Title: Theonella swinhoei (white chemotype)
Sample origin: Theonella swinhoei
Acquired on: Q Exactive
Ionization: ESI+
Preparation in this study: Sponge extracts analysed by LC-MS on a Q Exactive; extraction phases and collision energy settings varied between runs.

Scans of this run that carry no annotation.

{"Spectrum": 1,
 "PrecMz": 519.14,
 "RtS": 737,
 "mz": [113.0601, 133.0860, 134.0894, 167.0702, 175.0754, 176.0788, 177.1123, 209.1534, 217.1221, 219.1017, 219.1358, 220.1048, 221.1387, 235.1328, 237.1489, 279.1590, 281.1745, 299.0619, 307.1541, 309.1688, 325.1636, 369.1900, 413.2177, 415.2305, 501.2692, 502.2728, 503.2840, 504.2884],
 "intensity": [26, 82, 5, 4, 100, 15, 19, 5, 7, 28, 5, 4, 6, 10, 4, 13, 9, 10, 9, 4, 4, 4, 5, 4, 58, 21, 45, 11]}

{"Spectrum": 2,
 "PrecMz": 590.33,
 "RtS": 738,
 "mz": [133.0860, 161.1321, 167.0703, 173.0592, 175.0754, 176.0789, 177.1122, 177.1261, 189.1272, 197.1167, 203.1058, 207.1377, 217.1221, 219.1015, 219.1374, 220.1040, 225.1118, 235.1325, 239.1270, 241.1434, 249.1118, 261.1499, 265.1429, 279.1590, 281.1736, 293.1386, 307.1535, 355.1745],
 "intensity": [81, 3, 3, 4, 100, 14, 15, 3, 14, 3, 4, 4, 18, 52, 10, 8, 4, 11, 11, 7, 10, 3, 8, 18, 7, 15, 10, 4]}

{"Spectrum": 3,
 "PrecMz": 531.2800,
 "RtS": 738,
 "mz": [113.0600, 114.0635, 133.0860, 134.0892, 143.0599, 153.0913, 157.0753, 165.0728, 167.0702, 173.0596, 175.0754, 177.1129, 195.0808, 195.1205, 197.0960, 203.1060, 239.1271, 239.1479, 240.1351, 241.1436, 243.1002, 257.1166, 277.1801, 285.1122, 293.1372, 317.2113, 367.2115, 379.1752],
 "intensity": [96, 7, 100, 4, 7, 7, 4, 15, 15, 11, 15, 25, 4, 4, 4, 7, 11, 5, 10, 7, 7, 4, 4, 12, 9, 7, 4, 9]}

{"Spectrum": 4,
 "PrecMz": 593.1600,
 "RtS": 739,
 "mz": [133.0860, 134.0894, 153.0912, 167.0704, 175.0752, 177.1121, 179.1062, 197.1169, 203.1066, 219.1383, 221.1168, 225.1119, 239.0938, 239.1269, 241.1433, 247.1318, 249.1108, 265.1428, 281.1754, 285.0092, 286.0088, 287.0062, 293.1377, 294.1406, 299.0611, 355.0699, 355.1731, 399.2000],
 "intensity": [100, 11, 8, 11, 12, 26, 12, 8, 13, 14, 10, 16, 20, 10, 9, 9, 17, 14, 14, 49, 10, 9, 38, 9, 19, 23, 13, 10]}

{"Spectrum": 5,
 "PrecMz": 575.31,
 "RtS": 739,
 "mz": [131.0704, 133.0860, 134.0892, 149.0598, 151.0755, 165.0728, 167.0703, 173.0598, 175.0756, 175.1116, 177.1125, 187.1120, 195.0805, 203.1062, 215.1060, 219.1009, 233.1168, 239.1272, 240.1348, 241.0863, 241.1216, 241.1415, 243.1013, 285.1102, 293.1377, 317.2104, 379.1728, 393.1925],
 "intensity": [7, 100, 7, 6, 5, 10, 9, 10, 17, 4, 26, 7, 5, 6, 5, 7, 6, 8, 6, 6, 4, 7, 7, 9, 5, 5, 6, 4]}

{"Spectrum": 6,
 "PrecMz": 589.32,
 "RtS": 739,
 "mz": [133.0860, 134.0893, 153.0911, 161.1327, 167.0703, 171.1172, 173.0599, 175.0754, 176.0789, 177.1124, 179.0705, 189.1274, 199.1118, 207.1385, 217.1223, 218.1254, 219.1015, 219.1346, 220.1050, 235.1326, 239.1274, 241.1429, 243.1018, 245.1171, 279.1590, 281.1742, 307.1541, 379.1754],
 "intensity": [85, 6, 5, 5, 6, 5, 8, 100, 13, 18, 5, 15, 4, 7, 22, 5, 51, 8, 7, 17, 12, 6, 4, 5, 23, 6, 15, 10]}

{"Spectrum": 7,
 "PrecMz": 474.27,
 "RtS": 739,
 "mz": [105.0339, 106.0375, 106.0524, 113.0600, 114.0633, 133.0859, 151.0758, 167.0702, 173.0598, 175.0753, 176.0788, 177.1121, 179.1062, 197.1167, 209.1532, 217.0856, 219.1016, 219.1359, 220.1044, 237.1493, 265.1436, 277.1781, 281.1748, 309.1696, 323.1849, 371.2048, 457.2421, 459.2582],
 "intensity": [31, 3, 9, 42, 3, 58, 3, 9, 10, 100, 13, 24, 3, 3, 4, 4, 24, 6, 4, 5, 3, 5, 7, 3, 3, 3, 7, 44]}

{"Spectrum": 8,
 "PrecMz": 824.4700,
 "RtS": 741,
 "mz": [171.1168, 173.0598, 175.0754, 177.1122, 195.0807, 197.0964, 197.1172, 215.1066, 219.1014, 239.1275, 241.0861, 241.1421, 243.1015, 243.1400, 244.1051, 257.1170, 269.1167, 277.1800, 279.1585, 285.1121, 286.1149, 287.1276, 288.1310, 365.1962, 367.2114, 393.1899, 394.1944, 395.2056],
 "intensity": [36, 13, 56, 16, 8, 18, 8, 20, 38, 18, 18, 14, 100, 10, 14, 9, 8, 12, 8, 35, 9, 84, 15, 8, 41, 28, 7, 11]}

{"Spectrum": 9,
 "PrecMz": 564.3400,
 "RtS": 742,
 "mz": [133.0860, 134.0894, 165.0730, 175.0755, 176.0789, 177.1124, 189.1275, 197.1172, 217.1222, 219.1017, 219.1362, 220.1051, 235.1330, 237.1485, 239.1281, 241.1430, 279.1587, 281.1752, 307.1541, 325.1652, 369.1913, 413.2169, 415.2314, 457.2434, 545.2958, 546.2995, 547.3099, 548.3143],
 "intensity": [76, 6, 6, 100, 17, 26, 4, 7, 10, 34, 8, 7, 10, 4, 5, 6, 14, 10, 9, 5, 6, 7, 5, 4, 38, 18, 34, 10]}

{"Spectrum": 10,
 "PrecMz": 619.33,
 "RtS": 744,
 "mz": [131.0705, 133.0860, 134.0894, 149.0597, 153.0909, 165.0728, 167.0705, 173.0597, 175.0753, 175.1115, 177.1127, 187.1120, 203.1070, 219.1019, 221.1167, 225.1103, 233.1172, 239.1271, 240.1348, 241.1432, 243.1014, 247.1328, 249.1121, 265.1429, 285.1114, 293.1383, 317.2110, 379.1745],
 "intensity": [6, 100, 7, 6, 7, 7, 10, 11, 18, 8, 26, 8, 15, 8, 6, 6, 6, 14, 10, 8, 8, 6, 8, 10, 6, 14, 6, 6]}

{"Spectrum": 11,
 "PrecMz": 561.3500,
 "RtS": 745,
 "mz": [133.0860, 134.0894, 173.0596, 175.0754, 176.0789, 177.0909, 177.1122, 189.1276, 217.1222, 219.1016, 235.1329, 239.1272, 245.1168, 263.1284, 279.1589, 289.1436, 307.1540, 323.1837, 325.1643, 351.1794, 369.1899, 379.1731, 413.2167, 457.2426, 458.2459, 501.2681, 545.2958, 546.2988],
 "intensity": [67, 5, 7, 88, 9, 4, 22, 6, 16, 28, 17, 5, 4, 7, 24, 6, 18, 5, 9, 5, 11, 5, 15, 13, 4, 7, 100, 32]}

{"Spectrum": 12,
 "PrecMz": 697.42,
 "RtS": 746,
 "mz": [175.0753, 176.0789, 177.1120, 179.1070, 189.1277, 190.1307, 197.1176, 209.1536, 217.1219, 219.1022, 219.1377, 220.1046, 235.1326, 236.1361, 237.1485, 239.1264, 241.1432, 242.1452, 261.1481, 279.1588, 280.1617, 281.1736, 290.1452, 308.1570, 309.1674, 678.3785, 679.3823, 680.3914],
 "intensity": [100, 44, 39, 18, 9, 8, 33, 7, 17, 52, 31, 34, 10, 9, 10, 8, 46, 7, 7, 22, 19, 33, 7, 17, 10, 30, 27, 21]}

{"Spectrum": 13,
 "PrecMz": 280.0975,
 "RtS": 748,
 "mz": [55.9352, 57.0707, 69.0706, 72.9378, 89.9404, 90.9482, 95.0860, 105.0338, 113.0599, 116.9636, 118.9428, 130.9791, 131.9872, 136.9532, 148.9906, 149.0233, 150.0266, 158.9738, 160.9894, 161.9921, 176.9844, 177.0044, 179.0000, 180.0025, 197.0107, 230.8679],
 "intensity": [2, 17, 2, 3, 3, 8, 2, 3, 6, 2, 37, 5, 2, 33, 5, 100, 10, 12, 33, 2, 18, 3, 75, 5, 3, 2]}

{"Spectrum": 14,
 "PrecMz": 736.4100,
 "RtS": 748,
 "mz": [153.0910, 169.1009, 173.0599, 175.0753, 177.1121, 189.1272, 197.0961, 217.1220, 219.1015, 235.1325, 239.1273, 241.1418, 243.1013, 245.1167, 261.1479, 277.1795, 279.1586, 287.1270, 289.1429, 307.1540, 323.1849, 325.1647, 367.2107, 369.1906, 395.2061, 413.2169, 457.2427, 721.4001],
 "intensity": [5, 4, 7, 100, 13, 5, 6, 15, 56, 12, 11, 5, 14, 4, 5, 5, 18, 5, 8, 15, 5, 6, 19, 6, 5, 8, 5, 15]}

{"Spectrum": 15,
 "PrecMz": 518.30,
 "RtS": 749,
 "mz": [113.0600, 133.0860, 149.0450, 167.0554, 167.0702, 173.0598, 175.0754, 176.0787, 177.1123, 209.1532, 219.1018, 219.1373, 221.1382, 237.1484, 277.1791, 281.1743, 295.1901, 299.0613, 300.0618, 309.1693, 323.1870, 327.1786, 344.9766, 367.2113, 371.2062, 415.2315, 501.2695, 503.2846],
 "intensity": [38, 74, 7, 9, 6, 8, 60, 9, 18, 7, 17, 13, 6, 8, 7, 16, 4, 41, 9, 6, 4, 6, 10, 5, 6, 8, 12, 100]}

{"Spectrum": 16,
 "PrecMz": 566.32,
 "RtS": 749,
 "mz": [133.0860, 134.0893, 143.0597, 149.0598, 151.0754, 165.0728, 169.1010, 177.1123, 179.1060, 191.1431, 195.0807, 197.1168, 209.1532, 219.1379, 237.1485, 241.0859, 241.1430, 257.1172, 281.1747, 285.1119, 309.1682, 327.1754, 379.1734, 415.2312, 459.2573, 547.3105, 548.3143, 549.3168],
 "intensity": [100, 8, 10, 7, 10, 27, 6, 30, 5, 5, 11, 7, 8, 17, 8, 15, 8, 7, 20, 20, 7, 5, 7, 8, 7, 58, 23, 6]}

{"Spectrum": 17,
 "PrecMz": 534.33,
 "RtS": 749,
 "mz": [113.0600, 121.0650, 129.0623, 133.0860, 143.0597, 149.0596, 151.0753, 153.0909, 157.0751, 165.0728, 167.0701, 169.1008, 177.1125, 195.0805, 197.0958, 241.0858, 241.1223, 257.1170, 259.1694, 269.1170, 277.1797, 285.1118, 295.1906, 299.0614, 323.1852, 324.1888, 367.2112, 368.2144],
 "intensity": [69, 11, 10, 100, 48, 19, 33, 11, 9, 74, 15, 11, 23, 28, 11, 38, 9, 19, 10, 9, 28, 45, 18, 35, 50, 11, 38, 10]}

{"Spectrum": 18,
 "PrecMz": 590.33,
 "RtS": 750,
 "mz": [133.0860, 151.0751, 153.0909, 165.0727, 167.0703, 173.0598, 175.0753, 177.1125, 179.1064, 189.1273, 203.1067, 217.1218, 219.1016, 219.1374, 221.1165, 225.1108, 235.1323, 237.1480, 239.1274, 241.1433, 249.1124, 265.1427, 279.1587, 281.1739, 285.1117, 293.1380, 379.1744, 575.3046],
 "intensity": [100, 6, 7, 8, 10, 6, 41, 24, 6, 6, 9, 9, 23, 13, 6, 8, 8, 6, 14, 9, 10, 9, 9, 12, 6, 18, 15, 6]}

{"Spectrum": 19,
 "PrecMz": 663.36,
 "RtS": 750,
 "mz": [149.0598, 153.0909, 159.1168, 167.0704, 173.0598, 175.0755, 175.1116, 177.1122, 177.1272, 179.1061, 187.1116, 195.1206, 197.0960, 203.1067, 215.1071, 219.1014, 221.1166, 225.1109, 239.1274, 240.1342, 241.1425, 243.1006, 247.1327, 249.1118, 265.1429, 293.1384, 367.2122, 379.1742],
 "intensity": [24, 33, 27, 51, 49, 72, 49, 100, 31, 27, 38, 22, 21, 83, 27, 32, 43, 36, 80, 39, 31, 41, 36, 35, 47, 84, 21, 23]}

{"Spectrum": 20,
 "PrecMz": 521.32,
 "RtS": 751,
 "mz": [113.0600, 133.0860, 134.0897, 143.0596, 151.0754, 165.0728, 175.0753, 176.0790, 177.1123, 195.0809, 197.1173, 209.1532, 219.1380, 221.1380, 237.1478, 241.0860, 257.1171, 281.1742, 282.1779, 285.1123, 299.0615, 309.1696, 327.1791, 415.2317, 459.2584, 503.2848, 504.2881, 505.2909],
 "intensity": [37, 100, 6, 12, 8, 29, 9, 6, 26, 7, 5, 9, 13, 7, 8, 13, 6, 19, 5, 17, 9, 8, 6, 9, 6, 90, 31, 6]}

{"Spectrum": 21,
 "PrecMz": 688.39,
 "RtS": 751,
 "mz": [153.0910, 167.0705, 169.1011, 173.0599, 177.1125, 185.0960, 199.0754, 209.1328, 211.1483, 212.1517, 221.1342, 227.1433, 237.1282, 239.1274, 239.1462, 241.0860, 255.1379, 256.1412, 273.1490, 283.1326, 283.1707, 285.1118, 301.1434, 302.1464, 327.1594, 328.1623, 345.1693, 367.2133],
 "intensity": [8, 10, 21, 30, 26, 12, 11, 27, 51, 8, 9, 8, 22, 9, 8, 12, 100, 19, 13, 10, 15, 10, 43, 10, 39, 10, 32, 8]}

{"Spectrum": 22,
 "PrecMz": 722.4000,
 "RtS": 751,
 "mz": [161.1322, 171.1169, 173.0598, 175.0755, 177.1122, 179.0706, 179.1063, 189.1274, 199.1120, 203.1065, 207.1378, 217.1223, 218.1250, 219.1016, 219.1377, 225.1111, 235.1326, 239.1274, 241.1439, 249.1117, 261.1483, 265.1428, 279.1589, 280.1617, 281.1735, 289.1446, 293.1379, 307.1541],
 "intensity": [15, 18, 21, 83, 46, 19, 16, 59, 18, 29, 21, 100, 18, 65, 27, 25, 56, 40, 28, 20, 25, 28, 67, 19, 18, 20, 57, 47]}

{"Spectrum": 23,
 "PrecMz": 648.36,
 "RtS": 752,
 "mz": [173.0597, 175.0754, 177.1122, 189.1275, 217.0867, 217.1219, 219.1014, 235.1327, 239.1275, 243.1017, 245.1171, 261.1493, 263.1281, 277.1789, 279.1591, 289.1433, 307.1535, 323.1850, 325.1633, 351.1803, 367.2115, 369.1907, 413.2162, 457.2442, 501.2710, 545.2927, 589.3233, 633.3480],
 "intensity": [13, 100, 13, 5, 7, 12, 45, 11, 10, 7, 4, 4, 4, 4, 14, 6, 13, 5, 5, 3, 8, 6, 6, 6, 4, 4, 4, 29]}

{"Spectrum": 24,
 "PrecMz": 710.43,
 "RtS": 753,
 "mz": [149.0961, 153.0910, 167.0705, 173.0598, 175.0756, 177.1125, 179.1067, 197.1176, 203.1066, 219.1016, 231.1740, 239.1278, 241.1424, 249.1850, 255.1387, 259.1693, 277.1801, 278.1829, 287.1640, 295.1930, 296.1939, 305.1770, 323.1878, 324.1891, 341.1758, 367.2117, 368.2148, 413.1950],
 "intensity": [3, 6, 6, 7, 5, 10, 4, 6, 3, 3, 3, 11, 13, 10, 4, 11, 31, 6, 3, 13, 3, 9, 26, 6, 3, 100, 24, 6]}

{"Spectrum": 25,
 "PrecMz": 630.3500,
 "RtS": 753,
 "mz": [133.0861, 134.0895, 151.0755, 153.0911, 165.0729, 167.0706, 169.1012, 171.1168, 173.0598, 177.1124, 179.1064, 195.0800, 195.1193, 197.0958, 197.1163, 198.0998, 215.1069, 217.0860, 225.0929, 239.1272, 241.0872, 241.1216, 241.1434, 242.1247, 243.1017, 269.1169, 285.1119, 287.1275],
 "intensity": [100, 7, 8, 8, 13, 11, 23, 8, 30, 30, 8, 9, 6, 59, 12, 9, 8, 11, 7, 11, 9, 47, 18, 10, 11, 7, 17, 26]}

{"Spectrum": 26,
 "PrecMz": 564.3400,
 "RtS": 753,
 "mz": [133.0860, 134.0896, 143.0597, 151.0754, 165.0728, 175.0753, 177.1121, 191.1426, 195.0800, 209.1537, 219.1027, 219.1381, 237.1482, 241.0849, 257.1170, 281.1745, 282.1773, 285.1119, 309.1686, 327.1792, 371.2040, 415.2325, 459.2584, 545.2969, 546.2974, 547.3109, 548.3144, 549.3199],
 "intensity": [100, 8, 7, 11, 25, 37, 40, 6, 8, 12, 11, 22, 12, 12, 7, 27, 9, 18, 12, 9, 9, 14, 12, 18, 7, 87, 30, 8]}

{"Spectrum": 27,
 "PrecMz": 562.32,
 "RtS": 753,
 "mz": [133.0860, 173.0593, 175.0753, 176.0789, 177.1121, 191.1431, 209.1532, 217.1218, 219.1017, 219.1376, 221.1381, 237.1484, 239.1272, 241.1430, 265.1420, 279.1593, 281.1743, 307.1551, 309.1693, 327.1801, 371.2031, 413.2175, 415.2310, 459.2578, 503.2833, 545.2960, 546.2989, 547.3112],
 "intensity": [89, 8, 71, 10, 34, 7, 11, 5, 25, 21, 5, 12, 5, 6, 5, 9, 28, 8, 14, 11, 7, 5, 15, 10, 7, 29, 10, 100]}

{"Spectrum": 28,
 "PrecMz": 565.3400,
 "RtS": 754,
 "mz": [133.0860, 134.0896, 143.0600, 149.0595, 151.0754, 165.0729, 175.0753, 176.0784, 177.1122, 191.1428, 195.0808, 209.1540, 219.1378, 237.1485, 241.0857, 281.1746, 282.1778, 285.1119, 309.1689, 327.1773, 371.2044, 415.2314, 459.2610, 503.2829, 546.2993, 547.3111, 548.3145, 549.3157],
 "intensity": [100, 7, 9, 6, 9, 26, 10, 7, 37, 7, 9, 8, 24, 13, 15, 35, 6, 18, 14, 8, 8, 15, 9, 7, 6, 93, 32, 7]}

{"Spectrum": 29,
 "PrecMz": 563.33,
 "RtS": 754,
 "mz": [133.0860, 165.0727, 175.0755, 176.0787, 177.1122, 179.1068, 191.1428, 209.1535, 219.1021, 219.1375, 237.1486, 265.1424, 279.1589, 281.1746, 282.1773, 285.1113, 307.1545, 309.1695, 327.1779, 353.1960, 371.2046, 415.2329, 459.2585, 503.2853, 545.2949, 546.3011, 547.3111, 548.3145],
 "intensity": [100, 8, 57, 7, 40, 5, 6, 13, 19, 23, 15, 6, 6, 35, 5, 7, 5, 12, 8, 6, 12, 14, 12, 8, 20, 8, 98, 28]}

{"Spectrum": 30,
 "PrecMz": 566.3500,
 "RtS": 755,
 "mz": [133.0860, 134.0893, 143.0599, 151.0754, 163.1483, 165.0727, 177.1122, 179.1063, 191.1428, 195.0805, 209.1538, 219.1379, 237.1486, 241.0858, 241.1436, 257.1172, 281.1741, 282.1781, 285.1117, 309.1697, 327.1768, 353.1982, 371.2047, 415.2311, 459.2588, 547.3113, 548.3143, 549.3151],
 "intensity": [100, 8, 8, 11, 5, 22, 36, 6, 7, 8, 11, 27, 11, 13, 6, 6, 30, 6, 16, 12, 8, 5, 10, 15, 9, 78, 39, 11]}

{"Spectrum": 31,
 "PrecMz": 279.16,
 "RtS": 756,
 "mz": [90.9483, 113.0601, 118.9429, 130.9792, 136.9533, 148.9913, 149.0234, 150.0266, 158.9740, 160.9895, 176.9847, 177.0044, 179.0002, 180.0024, 197.0106, 226.8936],
 "intensity": [3, 3, 11, 3, 11, 3, 100, 10, 12, 33, 21, 3, 69, 4, 2, 3]}

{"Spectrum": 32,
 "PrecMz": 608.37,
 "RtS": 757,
 "mz": [133.0861, 134.0896, 165.0728, 175.0754, 177.1123, 179.1070, 191.1433, 209.1536, 219.1029, 219.1378, 237.1486, 241.0863, 241.1428, 265.1423, 281.1744, 282.1769, 285.1115, 309.1680, 327.1785, 353.1935, 371.2056, 415.2337, 459.2585, 503.2855, 547.3121, 589.3228, 591.3380, 592.3414],
 "intensity": [100, 6, 12, 33, 30, 6, 9, 12, 11, 30, 12, 5, 6, 5, 37, 6, 8, 15, 9, 6, 8, 11, 11, 9, 8, 5, 68, 25]}

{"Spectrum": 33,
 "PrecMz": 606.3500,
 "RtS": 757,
 "mz": [133.0860, 173.0602, 175.0754, 176.0790, 177.1123, 179.1069, 191.1429, 197.1171, 209.1537, 219.1023, 219.1376, 235.1330, 237.1481, 239.1275, 241.1436, 265.1429, 281.1744, 307.1561, 309.1682, 327.1790, 353.1976, 371.2058, 415.2321, 459.2583, 503.2840, 547.3119, 589.3229, 591.3375],
 "intensity": [100, 8, 62, 8, 28, 5, 7, 5, 13, 24, 32, 4, 15, 7, 8, 5, 36, 5, 19, 11, 6, 9, 15, 15, 11, 9, 12, 93]}

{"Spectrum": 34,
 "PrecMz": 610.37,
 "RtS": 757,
 "mz": [133.0860, 134.0892, 143.0598, 151.0757, 165.0729, 177.1122, 179.1068, 191.1432, 197.1170, 209.1538, 219.1380, 237.1476, 241.0860, 281.1745, 282.1778, 285.0094, 285.1119, 309.1686, 327.1787, 355.0698, 371.2073, 415.2326, 459.2585, 503.2851, 547.3103, 591.3371, 592.3405, 593.3439],
 "intensity": [100, 9, 5, 6, 14, 30, 6, 11, 5, 13, 29, 12, 8, 33, 6, 6, 11, 13, 7, 6, 8, 12, 11, 8, 5, 53, 24, 8]}

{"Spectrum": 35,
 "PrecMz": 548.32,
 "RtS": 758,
 "mz": [114.0636, 133.0860, 134.0895, 163.1485, 167.0701, 173.0596, 173.1324, 175.0755, 176.0787, 177.1124, 179.1067, 191.1432, 197.1169, 201.1277, 209.1536, 219.1378, 220.1411, 237.1488, 239.1273, 241.1431, 247.1323, 265.1431, 281.1743, 282.1770, 293.1380, 309.1693, 415.2297, 459.2591],
 "intensity": [9, 100, 10, 14, 11, 4, 9, 10, 7, 28, 6, 20, 4, 14, 18, 46, 10, 17, 9, 4, 4, 6, 47, 8, 7, 11, 7, 3]}

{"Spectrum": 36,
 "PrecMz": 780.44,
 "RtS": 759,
 "mz": [171.1169, 173.0596, 175.0753, 177.1122, 189.1272, 197.0961, 197.1165, 215.1069, 217.1220, 219.1013, 235.1326, 239.1276, 241.1428, 243.1013, 243.1223, 244.1050, 261.1485, 277.1797, 279.1589, 287.1271, 289.1430, 307.1531, 367.2107, 369.1903, 393.1891, 395.2059, 413.2193, 765.4250],
 "intensity": [18, 16, 88, 26, 11, 14, 11, 13, 32, 53, 23, 34, 17, 100, 10, 16, 10, 16, 31, 38, 17, 28, 34, 13, 10, 13, 11, 12]}

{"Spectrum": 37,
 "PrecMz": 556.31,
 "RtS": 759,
 "mz": [133.0860, 143.0599, 149.0597, 151.0755, 165.0728, 166.0808, 167.0706, 169.1005, 171.1169, 171.1379, 173.0596, 177.1130, 195.0802, 197.0959, 199.0744, 209.1328, 211.1479, 215.1073, 241.0856, 243.1015, 255.1379, 256.1415, 257.1172, 285.1114, 287.1269, 301.1454, 327.1587, 393.1934],
 "intensity": [98, 11, 8, 14, 29, 15, 14, 14, 9, 10, 17, 24, 11, 11, 18, 38, 12, 12, 14, 13, 100, 18, 11, 13, 8, 14, 16, 11]}

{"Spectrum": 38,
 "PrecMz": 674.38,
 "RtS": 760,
 "mz": [151.0754, 153.0909, 165.0728, 167.0705, 169.1011, 171.1169, 173.0598, 177.1125, 179.1063, 195.0813, 195.1186, 197.0965, 197.1163, 198.0990, 215.1071, 217.0861, 223.1129, 227.2009, 239.1272, 241.0880, 241.1228, 241.1436, 242.1248, 243.1016, 269.1174, 285.1120, 287.1275, 521.2724],
 "intensity": [10, 11, 16, 13, 38, 16, 33, 42, 13, 10, 13, 100, 18, 14, 15, 12, 12, 17, 17, 11, 87, 26, 16, 19, 11, 21, 42, 10]}

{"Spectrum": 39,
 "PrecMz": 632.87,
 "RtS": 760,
 "mz": [133.0860, 143.0601, 149.0600, 151.0753, 153.0910, 163.1483, 165.0728, 173.0599, 175.0753, 177.1122, 179.1067, 191.1423, 195.0803, 197.0965, 201.1275, 209.1530, 217.1217, 219.1019, 219.1375, 237.1478, 239.1270, 240.1336, 241.0861, 241.1433, 257.1172, 281.1742, 285.1115, 309.1687],
 "intensity": [100, 9, 7, 15, 5, 8, 32, 8, 59, 23, 8, 19, 9, 8, 10, 17, 9, 36, 43, 12, 17, 7, 15, 9, 9, 35, 21, 8]}

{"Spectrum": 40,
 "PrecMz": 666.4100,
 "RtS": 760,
 "mz": [149.0963, 151.0755, 153.0910, 167.0553, 167.0702, 173.0597, 175.0755, 177.1125, 179.1063, 195.0801, 197.1169, 225.1116, 239.1273, 241.1425, 249.1847, 259.1696, 277.1797, 278.1828, 285.0091, 295.1921, 305.1762, 323.1873, 324.1885, 359.0284, 360.0290, 367.2115, 368.2148, 413.1958],
 "intensity": [5, 5, 10, 5, 11, 9, 7, 19, 7, 5, 8, 5, 14, 17, 10, 11, 35, 7, 8, 18, 11, 36, 9, 32, 8, 100, 23, 5]}

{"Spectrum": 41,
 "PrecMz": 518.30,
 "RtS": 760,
 "mz": [113.0600, 133.0860, 167.0554, 167.0704, 173.0596, 175.0753, 176.0788, 177.1122, 179.1065, 197.1171, 209.1534, 217.0859, 219.1015, 219.1360, 220.1031, 221.1381, 237.1479, 239.1274, 241.1428, 281.1739, 299.0612, 300.0619, 309.1689, 327.1790, 344.9753, 415.2332, 501.2697, 503.2845],
 "intensity": [48, 69, 5, 8, 17, 100, 14, 16, 4, 7, 4, 8, 29, 6, 4, 4, 4, 5, 5, 8, 22, 5, 5, 3, 7, 4, 10, 52]}

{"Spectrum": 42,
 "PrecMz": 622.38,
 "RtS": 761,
 "mz": [133.0860, 134.0893, 143.0599, 149.0597, 151.0753, 153.0910, 165.0728, 167.0703, 173.0596, 175.0757, 177.1124, 195.0803, 197.1171, 239.1272, 241.0858, 241.1422, 249.1853, 257.1168, 259.1688, 277.1797, 278.1834, 285.1120, 295.1924, 305.1756, 323.1860, 324.1887, 367.2115, 368.2150],
 "intensity": [100, 7, 10, 11, 15, 11, 23, 13, 11, 8, 27, 14, 8, 14, 13, 14, 8, 8, 14, 41, 7, 17, 18, 10, 51, 10, 97, 25]}

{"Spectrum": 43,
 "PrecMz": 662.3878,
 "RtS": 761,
 "mz": [105.0339, 113.0601, 114.0633, 131.0704, 133.0860, 134.0894, 143.0599, 149.0597, 151.0754, 153.0911, 165.0729, 167.0706, 169.1013, 173.0596, 175.0756, 177.1125, 187.1119, 195.0805, 195.1190, 203.1074, 225.1120, 239.1274, 240.1350, 241.0859, 243.1014, 257.1167, 285.1119, 317.2104],
 "intensity": [39, 100, 6, 6, 93, 6, 5, 8, 11, 6, 21, 7, 4, 9, 7, 18, 4, 9, 4, 4, 4, 6, 4, 11, 7, 6, 13, 4]}

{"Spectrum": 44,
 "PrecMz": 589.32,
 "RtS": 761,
 "mz": [133.0860, 143.0598, 151.0756, 163.1480, 165.0727, 166.0806, 173.0598, 173.1327, 175.0754, 177.1125, 179.1067, 191.1428, 195.0800, 201.1274, 209.1535, 219.1022, 219.1377, 237.1483, 239.1273, 241.0856, 241.1425, 243.1015, 281.1743, 285.1118, 309.1683, 379.1768, 393.1892, 415.2331],
 "intensity": [100, 5, 6, 12, 12, 7, 7, 7, 31, 22, 9, 17, 5, 8, 17, 16, 39, 15, 8, 6, 7, 10, 40, 10, 10, 6, 8, 6]}

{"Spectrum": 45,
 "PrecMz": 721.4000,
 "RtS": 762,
 "mz": [153.0910, 167.0707, 171.1167, 173.0598, 173.1327, 175.0755, 177.1122, 179.1066, 189.1275, 191.1429, 197.0962, 197.1171, 209.1536, 217.1224, 219.1019, 219.1376, 225.1118, 235.1326, 237.1484, 239.1275, 241.1430, 243.1019, 279.1587, 281.1742, 289.1431, 307.1540, 355.1759, 379.1746],
 "intensity": [24, 24, 21, 35, 22, 100, 73, 25, 39, 34, 28, 26, 24, 61, 83, 73, 23, 40, 29, 61, 63, 30, 50, 60, 27, 33, 25, 35]}

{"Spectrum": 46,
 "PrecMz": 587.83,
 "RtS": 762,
 "mz": [133.0860, 134.0892, 143.0598, 149.0599, 151.0754, 153.0911, 165.0729, 166.0807, 167.0703, 169.1008, 171.1168, 173.0598, 175.0755, 177.1123, 195.0803, 197.0961, 215.1068, 217.1212, 219.1010, 239.1272, 241.0858, 241.1232, 243.1013, 257.1172, 279.1590, 285.1121, 287.1278, 393.1897],
 "intensity": [100, 7, 8, 7, 12, 7, 28, 18, 7, 8, 10, 19, 54, 28, 11, 14, 11, 7, 29, 12, 15, 11, 19, 7, 6, 23, 13, 16]}

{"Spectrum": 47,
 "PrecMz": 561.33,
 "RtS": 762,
 "mz": [133.0860, 134.0896, 167.0702, 173.0597, 175.0753, 176.0785, 177.1123, 195.1015, 217.0862, 217.1219, 219.1014, 220.1052, 235.1327, 239.1273, 240.1329, 241.1431, 259.1699, 277.1799, 279.1589, 295.1903, 307.1559, 323.1855, 367.2111, 379.1747, 413.2162, 457.2471, 545.2960, 546.2986],
 "intensity": [49, 3, 5, 17, 100, 10, 14, 4, 8, 4, 33, 4, 5, 11, 4, 3, 4, 10, 8, 3, 5, 8, 12, 3, 4, 3, 27, 7]}

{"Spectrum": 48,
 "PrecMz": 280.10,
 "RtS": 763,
 "mz": [69.0706, 72.9377, 90.9482, 107.9508, 113.0600, 116.9637, 118.9428, 130.9791, 131.9872, 136.9532, 148.9911, 149.0233, 150.0267, 158.9739, 160.9895, 161.9939, 176.9845, 177.0046, 179.0001, 180.0025, 190.0283, 197.0110, 226.8936, 230.8682],
 "intensity": [2, 3, 5, 2, 6, 2, 14, 3, 2, 13, 3, 100, 10, 11, 36, 2, 19, 3, 83, 6, 3, 3, 3, 3]}

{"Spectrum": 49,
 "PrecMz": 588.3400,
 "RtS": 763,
 "mz": [133.0860, 134.0896, 143.0597, 149.0597, 151.0756, 165.0726, 166.0807, 167.0700, 169.1012, 171.1169, 173.0598, 175.0753, 177.1125, 195.0810, 197.0963, 215.1066, 217.1221, 219.1012, 239.1272, 241.0860, 241.1234, 243.1015, 257.1170, 279.1580, 285.1119, 287.1272, 379.1749, 393.1904],
 "intensity": [100, 5, 7, 6, 6, 21, 14, 6, 8, 10, 17, 56, 23, 7, 11, 13, 6, 29, 14, 10, 8, 22, 6, 6, 12, 11, 8, 13]}

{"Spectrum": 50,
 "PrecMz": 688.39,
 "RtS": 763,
 "mz": [105.0339, 113.0601, 114.0634, 131.0705, 133.0860, 134.0893, 149.0597, 153.0910, 167.0702, 169.1011, 173.0598, 175.0757, 177.1124, 199.0755, 209.1327, 211.1483, 227.1433, 237.1280, 239.1275, 255.1378, 256.1411, 265.1219, 273.1497, 283.1324, 283.1704, 301.1434, 327.1591, 345.1696],
 "intensity": [34, 100, 6, 5, 84, 5, 5, 7, 8, 14, 22, 6, 15, 8, 20, 31, 6, 13, 6, 60, 13, 5, 6, 6, 8, 21, 18, 14]}

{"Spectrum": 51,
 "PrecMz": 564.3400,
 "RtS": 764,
 "mz": [133.0860, 134.0895, 165.0727, 173.0597, 175.0754, 176.0788, 177.1122, 179.1066, 191.1435, 197.1174, 209.1537, 219.1017, 219.1373, 237.1483, 239.1275, 241.1435, 281.1744, 285.1111, 309.1688, 327.1776, 371.2037, 415.2320, 459.2573, 503.2822, 545.2968, 546.2979, 547.3109, 548.3141],
 "intensity": [100, 7, 11, 5, 58, 9, 35, 6, 6, 7, 9, 20, 19, 12, 7, 8, 27, 7, 10, 6, 8, 12, 10, 6, 11, 5, 75, 28]}
